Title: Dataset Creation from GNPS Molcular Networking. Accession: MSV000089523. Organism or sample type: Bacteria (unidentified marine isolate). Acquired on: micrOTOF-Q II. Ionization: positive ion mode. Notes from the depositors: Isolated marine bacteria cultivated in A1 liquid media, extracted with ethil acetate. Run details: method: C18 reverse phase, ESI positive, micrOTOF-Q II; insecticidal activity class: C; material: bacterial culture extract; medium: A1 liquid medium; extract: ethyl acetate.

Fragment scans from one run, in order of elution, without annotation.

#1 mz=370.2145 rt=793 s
strong (>30%): 133.106 312.157 313.163
medium (5-30%): 95.085 105.065 110.085 119.078 121.072 151.111 259.206 264.117 277.220 280.177 286.152 306.241 310.174 312.039 329.183 334.228 354.170 368.160 368.381

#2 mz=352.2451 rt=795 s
strong (>30%): 130.065 259.195 272.161 295.167 299.195 350.148 352.248
medium (5-30%): 95.081 105.060 106.022 112.119 117.074 118.063 128.056 135.081 263.113 282.141 289.110 297.295 318.061 335.118 350.274

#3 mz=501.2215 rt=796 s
strong (>30%): 327.206 437.225 501.228
medium (5-30%): 261.123 263.141 280.046 280.202 282.130 284.980 286.165 336.120 338.145 346.124 352.147 366.203 378.109 438.227 471.245 472.138 483.209 498.237 499.281

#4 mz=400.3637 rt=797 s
strong (>30%): 98.093 398.341
medium (5-30%): 126.126
weak (<5%): 99.096 105.069 107.082 109.098 161.131 382.310

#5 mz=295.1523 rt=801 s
strong (>30%): 91.046 98.047 135.079 158.079 223.091 236.083 265.183 276.226 277.125 279.178 282.134 293.046 293.227
medium (5-30%): 92.115 99.033 105.058 140.042 153.201 176.992 261.884 263.776 278.162

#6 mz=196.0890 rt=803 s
strong (>30%): 89.034 95.079 113.039 115.050 116.046 117.061 135.037 143.060
medium (5-30%): 90.042 91.040 91.107 101.027 105.074 107.055 109.073 112.019 116.840 126.043 140.064 141.054 142.056 168.134

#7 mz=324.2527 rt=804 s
strong (>30%): 91.050 103.050 105.070 107.059 308.180
medium (5-30%): 93.063 95.013 97.097 98.987 106.077 117.052 119.059 121.098 132.823 133.098 192.110 266.123 277.125 278.089 284.111 309.121 322.191

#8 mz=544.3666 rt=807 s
strong (>30%): 133.087 542.312 544.364
medium (5-30%): 95.068 99.068 104.066 130.061 132.048 255.225 280.182 293.107 310.050 326.741 345.109 353.210 371.253 387.148 411.233 441.166 485.183 514.184 527.342

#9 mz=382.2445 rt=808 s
strong (>30%): 364.169 380.290
medium (5-30%): 105.056 115.068 119.060 150.066 157.086 265.128 267.221 269.096 280.139 306.090 312.138 341.134 344.255 346.177 348.282 351.169 362.270 363.127 365.231 366.307

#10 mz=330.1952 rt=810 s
strong (>30%): 330.196
medium (5-30%): 287.152 315.171
weak (<5%): 106.068 257.118 258.121 259.127 270.108 271.128 272.125 273.135 274.138 283.116 284.123 285.127 286.141 288.157 299.153 300.145 314.164 316.175 328.170

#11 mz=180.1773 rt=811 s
strong (>30%): 93.057 96.079 106.072 108.067 115.036 120.038 123.075
medium (5-30%): 94.063 95.008 95.068 96.968 102.889 104.058 105.039 109.048
weak (<5%): 172.131

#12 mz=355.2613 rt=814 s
strong (>30%): 355.264
medium (5-30%): 105.067 107.079 337.236
weak (<5%): 93.068 103.050 115.053 117.068 131.084 133.096 135.076 140.027 273.182 279.112 290.246 299.208 301.218 308.148 313.215 319.233 336.133 353.167

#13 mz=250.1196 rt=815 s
strong (>30%): 107.034 134.045 182.051
medium (5-30%): 108.040 109.050 135.047 150.000 165.024 183.054
weak (<5%): 110.048 119.034 122.989 125.004 140.024 152.054 167.023 184.047 194.051

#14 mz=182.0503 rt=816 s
strong (>30%): 92.047 97.988 107.054 109.053 115.084 134.042 134.102 164.110
medium (5-30%): 95.008 95.080 95.970 96.075 100.953 140.017 141.055 165.092 167.913

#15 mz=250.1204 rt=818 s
strong (>30%): 107.034 134.045 182.052
medium (5-30%): 108.040 109.049 119.033 135.046 149.999 165.022
weak (<5%): 122.988 125.002 152.053 167.025 183.053 194.051

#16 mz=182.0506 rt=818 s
strong (>30%): 96.068 107.052 108.043 109.052 124.999 134.041 152.060
medium (5-30%): 92.022 105.065 114.911 123.024 168.026

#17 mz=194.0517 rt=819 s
strong (>30%): 105.068
medium (5-30%): 91.050 93.063 103.054 104.054 106.072 109.099 119.080 121.104 137.089
weak (<5%): 77.031 94.052 107.074 108.076 110.053 110.999 111.076 124.996 135.090 139.087 145.072 178.075

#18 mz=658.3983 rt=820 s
strong (>30%): 250.113
medium (5-30%): 134.043 182.049 251.124 284.195 286.191 295.036 297.086 301.167 312.138 315.125 351.177 354.057 374.181 397.174 398.326 400.353 408.208 410.250 428.198 450.138 508.413

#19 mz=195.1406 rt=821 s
strong (>30%): 90.036 91.053 93.067 105.068 106.068 108.089 111.069 117.063 119.084 121.107 137.094 165.018
medium (5-30%): 95.083 102.041 103.068 104.062 107.063 108.895 109.095 112.921 122.074 138.101

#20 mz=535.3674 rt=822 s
strong (>30%): 535.366
weak (<5%): 98.092 117.066 287.152 288.150 289.168 291.154 294.200 299.135 301.165 302.164 317.195 343.207 344.218 351.061 390.132 396.328 428.767 505.321 519.331 520.339 533.349

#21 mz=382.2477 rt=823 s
strong (>30%): 134.046 250.110
medium (5-30%): 107.030 109.049 135.053 140.027 152.057 165.028 182.055 285.106 314.081 326.161 380.256
weak (<5%): 125.055 251.126 287.252 297.133 302.147 326.098 362.135 364.144 365.109

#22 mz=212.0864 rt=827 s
strong (>30%): 113.037 140.050
medium (5-30%): 109.104 114.034 115.052 121.102 137.090 141.048 168.057
weak (<5%): 90.042 99.044 100.078 104.061 107.075 111.091 116.062 134.067 166.055 167.057 183.040 185.069 210.101

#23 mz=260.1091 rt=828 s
strong (>30%): 260.107
medium (5-30%): 103.058 104.055 106.060 107.087 109.048 109.104 115.055 116.064 117.056 128.084 130.067 131.083 137.117 143.070 154.065 155.057 232.110 246.225 258.159
weak (<5%): 132.060 202.043

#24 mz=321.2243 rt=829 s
strong (>30%): 107.027 110.065 115.012 120.091 128.077 134.041 135.091 161.075 165.055 262.110 263.112 267.155 274.151 275.199 276.128 276.194 277.104 282.096 288.165 301.151 302.187 305.177

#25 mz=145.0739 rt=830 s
strong (>30%): 112.018 113.032 126.037
medium (5-30%): 113.155

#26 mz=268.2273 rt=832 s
strong (>30%): 91.049 95.079 96.080 97.058 101.055 107.078 109.094 124.073 140.046
medium (5-30%): 100.077 105.026 106.916 108.038 110.108 113.029 115.056 121.099 128.059 131.046 167.063 168.051 266.140

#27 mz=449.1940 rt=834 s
strong (>30%): 149.102 395.295 398.297 409.194 447.277
medium (5-30%): 109.078 113.041 133.096 171.048 270.183 280.119 282.101 284.117 290.165 293.096 319.192 322.195 333.107 341.173 416.164 430.200 434.156

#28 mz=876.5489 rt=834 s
strong (>30%): 97.034 114.103 270.078 289.116 302.120 316.112 330.289 339.107 388.193 406.244 419.154 436.235 459.187 523.219 552.206 563.980 580.252 607.491 624.371 634.736 674.317 789.311

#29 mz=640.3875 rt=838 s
strong (>30%): 279.072 308.072 325.223 358.088 360.078 396.171 398.344 413.163 414.340 415.344 423.209 450.212 463.209 471.164 623.356 625.365 638.261 638.475 640.380
medium (5-30%): 111.085 280.146 293.122

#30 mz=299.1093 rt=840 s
strong (>30%): 299.112
medium (5-30%): 105.064 121.059 266.228 282.247
weak (<5%): 108.087 109.092 119.079 122.074 128.039 215.169 228.076 255.132 257.105 263.151 265.189 269.172 270.171 271.091 282.079 283.252 296.257

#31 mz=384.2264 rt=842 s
strong (>30%): 326.175 384.230
medium (5-30%): 91.046 327.181 343.191 382.255
weak (<5%): 95.059 97.032 126.128 151.116 157.124 257.101 259.153 278.116 278.243 299.109 308.096 344.199 351.321 364.175 365.276 382.103

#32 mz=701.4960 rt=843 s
strong (>30%): 297.213 315.233 316.232 333.243
medium (5-30%): 298.223 308.196 334.251 336.123 337.075 349.164 351.246 353.235 367.185 398.342 418.205 592.722 657.243 683.482 684.496 687.196 699.331 701.486

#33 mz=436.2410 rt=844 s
strong (>30%): 279.200 356.234 374.234 389.277 390.266 418.222 419.287 434.287
medium (5-30%): 98.089 109.051 110.055 121.055 253.069 288.106 298.100 315.187 341.216 357.245 362.162 366.266 376.274 386.251

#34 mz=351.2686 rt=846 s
strong (>30%): 111.981 113.136 122.060 137.139 261.095 275.202 282.069 287.121 290.181 291.142 294.086 295.144 303.042 307.163 317.174 322.236 323.154 332.989 333.278 334.244 335.227 349.179

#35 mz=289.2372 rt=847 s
strong (>30%): 99.044 102.031 105.070 106.052 107.084 109.068 117.060 119.086 127.073 145.056 179.206 271.147
medium (5-30%): 101.053 103.050 111.070 121.100 125.085 128.043 131.064 138.051 254.078 270.277

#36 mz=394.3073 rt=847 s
strong (>30%): 394.306
medium (5-30%): 98.089 392.291
weak (<5%): 99.097 107.055 123.072 128.045 150.976 274.048 282.069 291.119 299.146 315.118 316.100 337.144 343.217 348.154 349.121 350.145 350.280 377.307 378.151

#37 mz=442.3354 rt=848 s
strong (>30%): 117.088 425.304 440.311
medium (5-30%): 97.062 105.067 109.061 118.067 119.079 121.064 292.100 292.229 305.137 309.233 343.263 353.232 367.284 369.286 371.238 388.257 396.153 399.329 426.308

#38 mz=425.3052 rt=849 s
strong (>30%): 95.043 103.046 105.033 110.056 111.039 123.072 126.100 263.126 288.156 323.271 324.015 342.125 353.248 356.739 365.141 373.086 380.202 390.389 391.186 406.295 410.175 423.301

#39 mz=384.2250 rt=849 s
strong (>30%): 326.173 384.228
medium (5-30%): 327.172 343.194 382.259
weak (<5%): 93.056 107.046 141.110 145.085 203.077 261.132 288.156 312.113 313.263 322.149 325.203 336.163 344.211 349.187 364.191 366.242 368.161

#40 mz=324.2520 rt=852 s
strong (>30%): 95.088 105.069 107.048 118.060 121.065 133.081 280.126 308.239 322.201
medium (5-30%): 92.047 98.084 106.058 111.023 120.040 123.111 134.072 138.139 181.073 278.247 305.134 306.109 307.247

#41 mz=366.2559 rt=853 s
strong (>30%): 366.253
medium (5-30%): 97.070 298.098 310.092 333.253 350.128 364.162
weak (<5%): 93.067 109.102 117.069 124.049 125.081 130.073 260.117 266.074 275.194 279.171 301.195 306.300 331.257 335.104 348.168

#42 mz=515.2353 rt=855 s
strong (>30%): 451.236 515.238
medium (5-30%): 340.151 414.327 415.327 452.234 512.372
weak (<5%): 98.091 256.128 280.143 284.082 296.132 301.103 327.057 336.173 345.173 416.503 428.314 453.245 505.739 513.259 513.388

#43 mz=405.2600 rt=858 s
strong (>30%): 97.060 105.068 335.246 345.177 351.240 353.241 354.276 369.246 370.259 387.226 403.237
medium (5-30%): 109.108 262.151 273.083 291.153 300.243 323.224 333.233 352.251 355.252 358.210 388.283

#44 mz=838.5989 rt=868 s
strong (>30%): 430.292 431.294 432.291
medium (5-30%): 433.281 838.601
weak (<5%): 271.115 354.283 356.041 369.140 390.320 408.302 413.231 414.242 430.034 431.168 434.216 435.180 445.007 468.679 576.285 705.219 793.615

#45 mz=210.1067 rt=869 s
strong (>30%): 115.052 116.051 117.057
medium (5-30%): 89.032 118.061 128.056 129.054 140.049 142.056 143.059 210.104
weak (<5%): 102.045 113.038 114.039 130.056 132.057 141.059 154.072 155.060 156.073 168.067 194.074

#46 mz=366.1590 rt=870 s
strong (>30%): 366.159
medium (5-30%): 101.055 107.037 109.041 134.043 182.046 250.106 251.111 310.111 333.264 348.163 349.223 364.160
weak (<5%): 95.066 102.053 117.071 152.058 166.012 259.076 298.109 311.109 351.215

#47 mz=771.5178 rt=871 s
strong (>30%): 771.512
medium (5-30%): 342.254 360.272 361.275 366.161 380.326 411.192
weak (<5%): 320.248 324.251 325.249 337.252 344.260 353.249 354.264 355.278 362.262 363.175 365.210 367.198 381.325 382.253 408.310

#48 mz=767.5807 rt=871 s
strong (>30%): 360.274
medium (5-30%): 109.098 285.246 324.253 325.258 342.259 354.282 361.276 362.275 372.285 408.298
weak (<5%): 95.083 137.137 337.246 343.268 355.267 380.340 382.261 390.298 409.307 411.192 430.292

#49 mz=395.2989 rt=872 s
strong (>30%): 98.091 105.061 281.197
medium (5-30%): 109.102 112.080 119.077 124.094 130.057 131.094 166.080 322.109 335.101 357.253 366.302 375.120 377.304 378.005 378.205 378.302 379.171 380.298 393.320

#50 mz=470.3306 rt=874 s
strong (>30%): 279.185 430.298 431.272 468.290
medium (5-30%): 143.061 145.100 261.110 288.112 317.132 333.090 345.191 362.176 371.090 380.319 385.178 410.289 415.302 419.260 434.188 437.253 452.334 459.134

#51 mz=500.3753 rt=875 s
strong (>30%): 327.205 465.339 498.276
medium (5-30%): 103.050 105.062 136.074 259.001 283.177 292.110 356.213 357.123 377.292 385.157 418.176 432.073 464.087 466.335 483.165 483.331 484.286 497.328 498.388

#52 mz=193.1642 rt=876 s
strong (>30%): 93.060 95.052 105.066 115.050 117.066 135.087
medium (5-30%): 99.038 105.875 106.057 107.066 109.053 116.063 118.055 119.046 121.104 129.064 147.092 149.926
weak (<5%): 91.993

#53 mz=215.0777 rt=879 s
strong (>30%): 103.051 130.066
medium (5-30%): 91.049 102.047 115.047 118.033 119.052 121.009 122.023 129.054 131.067 140.049 146.020 146.083 173.020 174.040 175.139
weak (<5%): 88.030 88.871 92.899 104.052 106.885

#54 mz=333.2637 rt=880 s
strong (>30%): 91.047 95.086 105.067 109.112 126.052 256.140 274.155 281.178 304.157 314.278 317.194 331.150 331.247
medium (5-30%): 93.065 107.037 108.052 138.035 259.207 289.181 302.200 316.154 318.156

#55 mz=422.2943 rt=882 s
strong (>30%): 322.273 323.276 422.289
medium (5-30%): 97.026 340.282 353.241 358.290
weak (<5%): 98.057 105.062 115.041 117.072 140.074 292.262 293.270 324.288 369.237 380.184 386.237 404.270 405.132 406.251

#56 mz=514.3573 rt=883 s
strong (>30%): 105.070 115.038 121.104 130.057 260.121 280.108 283.161 284.173 293.204 309.165 323.204 330.168 340.271 393.166 398.171 399.136 447.290 483.154 495.195 498.220 512.192 512.386

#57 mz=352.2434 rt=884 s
strong (>30%): 101.058 103.088 105.060 106.067 109.040 119.080 123.079 144.072 268.152 277.234 278.213 279.227 293.177 303.111 315.180 318.125 319.201 332.213 333.141 336.150 336.238 350.184

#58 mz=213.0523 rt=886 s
strong (>30%): 115.054 116.052
medium (5-30%): 98.052 102.024 104.040 105.067 114.049 126.056 128.041 130.034 136.086 137.093 142.065 149.919 169.069 193.129
weak (<5%): 102.133 109.098 114.121 116.924 120.960 126.993

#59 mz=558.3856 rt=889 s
strong (>30%): 130.040 261.154 263.101 270.130 282.281 295.176 310.210 313.136 315.159 327.191 331.135 367.235 385.240 386.136 394.109 411.174 440.225 477.215 490.231 509.212 525.181 556.286

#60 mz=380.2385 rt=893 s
strong (>30%): 118.055 361.276 378.248
medium (5-30%): 91.045 98.018 105.061 106.057 131.088 148.111 263.129 273.184 281.132 286.203 305.201 325.247 342.287 348.180 350.150 352.194 360.270 363.154 363.297

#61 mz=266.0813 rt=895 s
strong (>30%): 109.028 129.057 266.081
medium (5-30%): 102.042 103.055 105.061 110.028 128.043 130.065 131.058 133.051 238.102
weak (<5%): 106.052 123.083 132.074 135.079 144.038 161.051 162.055 222.090 249.061 264.192

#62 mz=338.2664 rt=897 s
strong (>30%): 93.064 96.070 262.254 263.154 279.227 280.103 304.271 319.055 321.093
medium (5-30%): 97.094 104.058 107.080 108.079 111.111 130.019 134.095 159.075 268.178 276.107 319.175 320.170 336.196

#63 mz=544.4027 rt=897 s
strong (>30%): 509.366
medium (5-30%): 271.234 371.236 372.232 510.362 511.362 542.279 542.377 544.407
weak (<5%): 97.090 109.093 272.217 275.118 276.094 287.194 293.107 309.184 349.088 365.019 421.314 527.385 541.345
